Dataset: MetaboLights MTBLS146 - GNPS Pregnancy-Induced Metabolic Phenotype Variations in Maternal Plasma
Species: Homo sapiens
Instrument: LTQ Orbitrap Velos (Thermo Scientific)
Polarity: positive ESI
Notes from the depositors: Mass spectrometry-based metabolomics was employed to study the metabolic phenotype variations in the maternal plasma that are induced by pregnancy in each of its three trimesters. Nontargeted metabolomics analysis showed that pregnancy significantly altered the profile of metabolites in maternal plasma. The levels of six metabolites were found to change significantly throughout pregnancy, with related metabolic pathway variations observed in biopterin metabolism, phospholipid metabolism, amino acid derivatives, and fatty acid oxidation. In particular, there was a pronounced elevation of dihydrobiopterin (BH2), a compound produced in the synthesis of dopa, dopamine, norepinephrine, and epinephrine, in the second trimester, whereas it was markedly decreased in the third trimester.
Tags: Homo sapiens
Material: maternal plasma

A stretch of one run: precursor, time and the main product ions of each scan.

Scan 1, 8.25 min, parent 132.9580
mz_values = [73.056, 86.111, 87.047, 88.122, 88.957, 90.062, 91.079, 97.073, 101.019, 103.072, 105.132, 115.112]
intensity_values = [2, 16, 20, 9, 100, 3, 3, 6, 56, 2, 13, 8]

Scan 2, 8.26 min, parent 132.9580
mz_values = [73.062, 86.121, 87.049, 88.028, 88.979, 90.119, 97.047, 101.013, 105.087, 115.145]
intensity_values = [2, 15, 22, 10, 100, 4, 5, 55, 15, 7]

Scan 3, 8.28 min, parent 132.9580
mz_values = [86.104, 87.062, 88.061, 88.947, 89.989, 91.101, 97.080, 101.015, 105.045, 115.065, 119.052]
intensity_values = [17, 20, 9, 100, 5, 3, 3, 51, 17, 8, 2]

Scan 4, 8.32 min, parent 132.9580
mz_values = [87.076, 88.056, 88.993, 91.063, 97.051, 101.021, 105.105, 115.097, 119.162]
intensity_values = [22, 11, 100, 3, 4, 58, 16, 9, 3]

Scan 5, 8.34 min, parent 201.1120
mz_values = [101.135, 111.112, 129.077, 147.050, 153.182, 155.041, 157.099, 165.215, 169.124, 171.027, 173.071, 183.099]
intensity_values = [4, 30, 95, 6, 2, 13, 2, 2, 5, 6, 3, 100]

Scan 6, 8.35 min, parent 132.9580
mz_values = [86.115, 87.086, 88.065, 88.996, 90.026, 91.055, 101.040, 105.105, 115.131]
intensity_values = [17, 20, 10, 100, 5, 4, 57, 14, 7]

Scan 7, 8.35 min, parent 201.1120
mz_values = [111.125, 129.099, 147.090, 155.077, 157.042, 165.131, 169.155, 171.020, 173.089, 183.120]
intensity_values = [31, 96, 8, 18, 3, 3, 4, 7, 3, 100]

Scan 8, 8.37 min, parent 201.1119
mz_values = [101.104, 111.097, 129.074, 147.091, 155.030, 157.101, 165.068, 169.106, 171.014, 173.072, 183.084]
intensity_values = [4, 27, 93, 6, 13, 3, 2, 4, 6, 3, 100]

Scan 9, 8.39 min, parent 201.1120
mz_values = [111.087, 129.072, 147.066, 155.056, 157.084, 169.061, 171.032, 173.096, 183.123]
intensity_values = [31, 90, 8, 15, 3, 4, 5, 3, 100]

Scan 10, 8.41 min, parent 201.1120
mz_values = [101.089, 111.049, 129.066, 147.058, 155.023, 157.024, 165.186, 169.027, 171.029, 173.111, 183.092]
intensity_values = [4, 28, 89, 8, 13, 2, 2, 4, 5, 2, 100]

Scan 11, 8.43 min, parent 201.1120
mz_values = [101.070, 111.101, 129.069, 147.072, 153.148, 155.029, 157.092, 165.118, 169.042, 170.997, 173.117, 183.083]
intensity_values = [3, 27, 88, 6, 2, 16, 2, 3, 4, 6, 3, 100]

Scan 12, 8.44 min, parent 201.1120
mz_values = [111.082, 129.090, 147.070, 155.047, 157.080, 165.133, 169.083, 171.065, 172.068, 173.083, 183.129]
intensity_values = [28, 91, 7, 16, 2, 2, 5, 6, 2, 4, 100]

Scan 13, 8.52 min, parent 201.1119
mz_values = [101.030, 111.092, 129.079, 147.058, 155.019, 157.048, 165.152, 168.994, 171.051, 173.061, 183.086]
intensity_values = [4, 29, 96, 5, 17, 3, 2, 5, 7, 4, 100]

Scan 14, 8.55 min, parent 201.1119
mz_values = [101.104, 111.111, 129.099, 147.048, 153.170, 155.049, 157.114, 165.169, 169.069, 171.032, 173.198, 183.126]
intensity_values = [4, 29, 94, 7, 3, 17, 2, 2, 5, 8, 3, 100]

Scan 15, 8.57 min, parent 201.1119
mz_values = [101.084, 111.063, 129.069, 147.021, 155.014, 157.023, 165.160, 169.007, 170.965, 173.069, 183.094]
intensity_values = [5, 28, 90, 9, 19, 3, 2, 5, 8, 5, 100]

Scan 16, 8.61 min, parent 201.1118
mz_values = [101.073, 111.100, 129.056, 147.026, 155.016, 157.122, 169.009, 171.013, 173.078, 183.090]
intensity_values = [4, 28, 88, 6, 15, 2, 4, 7, 3, 100]

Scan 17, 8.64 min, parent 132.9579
mz_values = [86.112, 87.072, 88.967, 90.030, 91.054, 97.063, 101.013, 105.042, 115.078]
intensity_values = [20, 21, 100, 5, 5, 4, 66, 17, 7]

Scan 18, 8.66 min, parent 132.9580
mz_values = [86.088, 87.046, 88.952, 89.995, 91.062, 97.030, 101.046, 105.064, 115.104]
intensity_values = [20, 22, 100, 4, 3, 3, 62, 15, 8]

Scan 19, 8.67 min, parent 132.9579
mz_values = [86.109, 87.082, 88.983, 90.081, 97.099, 101.018, 105.042, 115.092, 119.081]
intensity_values = [17, 20, 100, 5, 3, 66, 15, 5, 2]

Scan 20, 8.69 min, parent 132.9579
mz_values = [86.115, 88.121, 88.956, 90.045, 91.090, 97.084, 101.052, 105.112, 115.140]
intensity_values = [18, 7, 100, 4, 3, 3, 65, 15, 6]

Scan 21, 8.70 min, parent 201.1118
mz_values = [111.077, 129.082, 147.079, 155.063, 157.056, 169.163, 171.029, 173.086, 183.122, 184.148]
intensity_values = [26, 90, 7, 13, 3, 5, 6, 4, 100, 4]

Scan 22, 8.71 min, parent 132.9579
mz_values = [87.105, 88.083, 88.997, 91.096, 101.046, 105.083, 115.062]
intensity_values = [24, 9, 100, 5, 67, 14, 6]

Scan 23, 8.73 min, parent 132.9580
mz_values = [87.107, 88.084, 89.004, 90.122, 91.082, 97.113, 101.052, 103.113, 105.119, 115.051]
intensity_values = [19, 10, 100, 4, 3, 4, 63, 2, 15, 8]

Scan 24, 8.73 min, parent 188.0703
mz_values = [118.429, 142.383, 144.379, 146.136, 146.746, 160.121, 170.080]
intensity_values = [2, 3, 45, 100, 63, 3, 13]

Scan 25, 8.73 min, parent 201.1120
mz_values = [101.122, 111.089, 129.085, 147.103, 155.071, 157.048, 165.199, 169.125, 170.904, 173.180, 183.130, 184.112]
intensity_values = [3, 27, 85, 8, 9, 2, 2, 5, 5, 3, 100, 7]

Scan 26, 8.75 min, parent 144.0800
mz_values = [85.071, 88.119, 98.091, 100.085, 101.002, 102.123, 111.123, 112.090, 114.114, 126.070, 127.103, 127.997]
intensity_values = [3, 12, 45, 5, 18, 9, 7, 93, 5, 40, 100, 5]

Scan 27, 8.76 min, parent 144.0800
mz_values = [74.100, 88.089, 98.136, 99.125, 100.072, 101.017, 102.092, 103.019, 113.115, 114.138, 115.105, 116.144, 126.087, 127.070]
intensity_values = [4, 5, 59, 31, 4, 15, 11, 4, 9, 4, 9, 27, 51, 100]

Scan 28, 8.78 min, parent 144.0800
mz_values = [96.080, 101.040, 109.103, 112.116, 126.113, 127.125, 127.979]
intensity_values = [5, 13, 4, 58, 48, 100, 6]

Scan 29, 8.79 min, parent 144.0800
mz_values = [84.082, 85.100, 99.102, 101.045, 111.101, 117.126, 127.055]
intensity_values = [23, 4, 43, 17, 6, 57, 100]

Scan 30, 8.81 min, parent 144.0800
mz_values = [81.107, 85.084, 89.066, 101.116, 102.058, 112.125, 117.123, 126.158, 127.152]
intensity_values = [2, 3, 2, 6, 3, 27, 33, 8, 100]
